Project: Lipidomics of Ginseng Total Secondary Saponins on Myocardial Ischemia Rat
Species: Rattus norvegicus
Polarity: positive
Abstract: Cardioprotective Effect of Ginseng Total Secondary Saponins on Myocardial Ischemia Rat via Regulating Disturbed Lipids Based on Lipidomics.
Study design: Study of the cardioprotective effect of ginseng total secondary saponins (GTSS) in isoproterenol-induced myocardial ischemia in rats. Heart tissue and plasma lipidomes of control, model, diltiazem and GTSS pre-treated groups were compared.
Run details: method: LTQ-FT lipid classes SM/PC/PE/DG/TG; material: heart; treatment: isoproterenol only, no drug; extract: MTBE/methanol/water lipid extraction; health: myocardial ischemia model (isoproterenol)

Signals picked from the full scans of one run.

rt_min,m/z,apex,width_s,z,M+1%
17.87,875.789,4.2e3,16,-,-
17.88,911.803,6.8e3,7,-,-
17.88,885.787,4.8e3,10,-,-
17.90,794.602,7.6e3,13,-,-
17.93,703.500,5.1e3,14,-,-
18.00,810.597,2.1e3,9,-,-
18.01,816.584,3.8e3,11,-,-
18.03,898.786,3.4e3,11,-,-
18.06,848.769,4.3e3,11,-,-
18.08,900.801,5.9e3,29,-,-
18.10,718.537,4.9e3,15,-,-
18.11,681.517,4.8e3,7,-,-
18.22,848.770,4.4e3,10,-,-
18.24,792.563,3.2e3,7,-,-
18.24,815.491,3.0e3,23,-,-
18.26,425.215,8.3e3,36,-,-
18.26,681.518,6.5e3,12,-,-
18.29,905.679,4.5e3,15,-,-
18.29,901.804,3.6e3,24,-,-
18.31,718.470,4.0e3,37,-,-
18.31,877.804,3.7e3,11,-,-
18.39,875.789,3.8e3,23,-,-
18.44,898.785,4.7e3,7,-,-
18.49,902.816,3.3e3,7,-,-
18.52,591.240,3.4e3,40,-,-
18.58,905.679,6.2e3,19,-,-
18.60,413.266,4.9e3,14,-,-
18.60,816.584,3.9e3,20,-,-
18.63,697.541,6.3e3,15,-,-
18.65,961.899,7.2e3,11,-,-
18.67,908.864,7.9e3,10,-,-
18.67,679.491,1.8e3,6,-,-
18.68,566.428,3.3e3,14,-,-
18.71,900.802,5.6e3,39,-,-
18.71,909.867,4.6e3,13,-,-
18.80,898.785,3.4e3,6,-,-
18.81,813.658,4.8e3,45,-,-
18.83,703.500,4.6e3,24,-,-
18.83,875.788,4.0e3,17,-,-
18.88,905.679,4.5e3,24,-,-
18.89,877.804,3.2e3,6,-,-
18.96,718.470,5.0e3,22,-,-
18.96,794.601,2.7e3,6,-,-
18.99,697.541,3.3e3,11,-,-
19.03,927.661,2.9e3,13,-,-
19.04,679.492,3.0e3,10,-,-
19.12,566.427,4.0e3,18,-,-
19.14,816.583,2.9e3,8,-,-
19.31,905.679,4.5e3,24,-,-
19.32,566.427,4.8e3,14,-,-
19.39,813.658,4.0e3,25,-,-
19.44,810.625,8.0e3,18,-,-
19.44,988.926,5.6e3,11,-,-
19.44,876.802,5.1e3,20,-,-
19.44,927.661,4.2e3,17,-,-
19.45,681.518,4.8e3,37,-,-
19.45,591.240,3.5e3,15,-,-
19.45,815.491,2.5e3,19,-,-
19.47,962.910,6.5e3,13,1,62
19.47,816.585,3.6e3,14,-,-
19.47,697.541,3.3e3,8,-,-
19.55,566.427,3.4e3,45,-,-
19.55,848.769,2.6e3,9,-,-
19.64,864.874,3.6e3,10,-,-
19.67,900.801,3.0e3,6,-,-
19.80,903.819,2.1e3,9,-,-
19.82,697.540,4.6e3,14,-,-
19.82,900.803,2.4e3,9,-,-
19.85,703.499,2.5e3,6,-,-
19.90,588.409,3.7e3,17,-,-
19.92,718.470,5.0e3,7,-,-
19.92,718.537,3.1e3,11,-,-
19.94,591.240,3.6e3,12,-,-
20.05,425.215,8.3e3,13,-,-
20.05,794.602,5.3e3,13,-,-
20.05,681.518,4.7e3,11,-,-
20.07,905.679,4.0e3,14,-,-
20.17,591.240,3.1e3,8,-,-
20.24,876.802,3.1e3,18,-,-
20.32,703.499,2.9e3,27,-,-
20.36,591.240,4.1e3,17,-,-
20.36,874.785,2.9e3,39,-,-
20.36,819.516,2.8e3,12,-,-
20.36,718.538,2.2e3,5,-,-
20.37,815.491,3.8e3,25,-,-
20.41,696.537,8.4e3,10,-,-
20.41,876.801,3.6e3,7,-,-
20.59,803.543,4.9e3,8,-,-
20.62,830.548,3.9e3,4,-,-
20.76,566.428,3.9e3,26,-,-
20.76,588.409,3.4e3,30,-,-
20.79,591.240,3.2e3,11,-,-
20.83,413.266,4.0e3,29,-,-
20.91,830.551,3.0e3,27,-,-
21.01,905.679,3.3e3,10,-,-
21.01,697.541,2.6e3,8,-,-
21.26,819.517,2.6e3,7,-,-
21.42,696.537,6.9e3,20,-,-
21.42,905.680,3.2e3,13,-,-
21.50,819.516,4.0e3,15,-,-
21.52,830.551,3.1e3,9,-,-
21.53,703.499,3.7e3,16,-,-
21.53,815.490,3.0e3,47,-,-
21.62,430.243,2.1e3,8,-,-
21.65,588.409,3.7e3,5,-,-
21.65,905.680,3.4e3,13,-,-
21.65,794.602,3.4e3,17,-,-
21.74,566.427,2.9e3,46,-,-
21.80,697.541,2.8e3,30,-,-
21.89,819.516,3.6e3,8,-,-
21.91,812.654,3.8e3,9,1,73
21.91,794.601,3.1e3,11,-,-
21.92,703.500,2.1e3,7,-,-
21.96,591.240,3.6e3,25,-,-
21.98,718.470,3.3e3,16,-,-
22.13,905.678,2.4e3,5,-,-
22.15,830.551,3.0e3,19,-,-
22.21,812.654,3.5e3,54,-,-
22.21,815.490,3.2e3,6,-,-
22.23,588.409,5.0e3,19,-,-
22.23,703.501,2.6e3,13,-,-
22.25,810.625,3.9e3,13,-,-
22.25,794.601,3.0e3,50,-,-
22.28,463.318,2.3e3,10,-,-
22.32,591.240,3.2e3,10,-,-
22.49,441.179,1.8e3,9,-,-
22.54,679.490,2.2e3,19,-,-
22.68,425.215,8.1e3,26,-,-
22.68,803.542,5.6e3,13,-,-
22.68,403.232,4.2e3,33,-,-
22.68,819.516,3.3e3,22,-,-
22.70,566.428,2.2e3,8,-,-
22.77,827.440,1.9e3,10,-,-
22.80,820.520,2.5e3,12,-,-
22.85,830.551,2.6e3,42,-,-
22.92,804.546,2.0e3,18,-,-
23.02,703.499,1.9e3,18,-,-
23.06,819.516,3.6e3,35,-,-
23.07,681.518,3.3e3,36,-,-
23.16,429.240,8.3e3,15,1,29
23.16,566.428,2.6e3,23,-,-
23.20,697.541,2.0e3,17,-,-
23.28,463.319,1.7e3,6,-,-
23.30,679.490,1.6e3,27,-,-
23.32,815.491,2.8e3,24,-,-
23.40,463.318,1.7e3,6,-,-
23.42,591.240,3.3e3,22,-,-
23.51,442.192,2.9e3,32,-,-
23.73,819.517,2.7e3,19,-,-
